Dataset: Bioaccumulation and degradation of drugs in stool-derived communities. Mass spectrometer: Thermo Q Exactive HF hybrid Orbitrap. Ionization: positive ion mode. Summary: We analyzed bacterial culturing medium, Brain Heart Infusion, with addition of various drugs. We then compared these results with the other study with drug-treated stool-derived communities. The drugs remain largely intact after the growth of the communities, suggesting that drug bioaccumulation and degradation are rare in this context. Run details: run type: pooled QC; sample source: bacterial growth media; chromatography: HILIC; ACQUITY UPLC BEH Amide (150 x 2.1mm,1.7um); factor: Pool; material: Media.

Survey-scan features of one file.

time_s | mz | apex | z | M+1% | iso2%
168 | 423.2357 | 9.1e5 | - | - | -
168 | 245.1262 | 8.2e5 | - | - | -
168 | 65.0485 | 7.7e5 | - | - | -
168 | 360.2438 | 7.6e5 | - | - | -
168 | 598.3925 | 7.3e5 | - | - | -
168 | 63.2034 | 7.1e5 | - | - | -
168 | 72.0500 | 6.9e5 | - | - | -
168 | 606.2619 | 6.3e5 | - | - | -
168 | 65.0495 | 6.3e5 | - | - | -
168 | 248.1132 | 5.9e5 | - | - | -
168 | 261.1939 | 5.8e5 | - | - | -
168 | 338.1829 | 5.8e5 | - | - | -
168 | 660.3199 | 5.3e5 | - | - | -
168 | 72.0511 | 4.8e5 | - | - | -
168 | 156.0768 | 4.7e5 | - | - | -
169 | 116.0345 | 4.9e6 | - | - | -
169 | 631.3235 | 4.4e6 | 1 | 51 | -
169 | 302.1350 | 1.6e6 | - | - | -
169 | 453.2457 | 1.5e6 | - | - | -
169 | 199.0826 | 1.4e6 | - | - | -
169 | 387.1988 | 1.2e6 | - | - | -
169 | 531.2776 | 9.6e5 | - | - | -
169 | 408.1980 | 9.3e5 | - | - | -
169 | 155.0428 | 9.1e5 | - | - | -
169 | 259.1293 | 9.1e5 | - | - | -
169 | 226.1551 | 8.9e5 | - | - | -
169 | 134.0580 | 8.6e5 | - | - | -
169 | 359.1562 | 8.0e5 | - | - | -
169 | 370.2087 | 7.7e5 | - | - | -
169 | 377.2216 | 6.8e5 | - | - | -
169 | 346.1612 | 6.2e5 | - | - | -
169 | 297.1081 | 6.1e5 | - | - | -
169 | 442.2775 | 5.7e5 | - | - | -
169 | 486.2325 | 5.6e5 | - | - | -
169 | 456.2933 | 4.9e5 | - | - | -
169 | 239.1139 | 4.4e5 | - | - | -
169 | 575.2685 | 3.8e5 | - | - | -
169 | 385.1291 | 3.0e6 | - | - | -
169 | 201.0871 | 2.7e6 | - | - | -
169 | 151.0794 | 2.4e6 | - | - | -
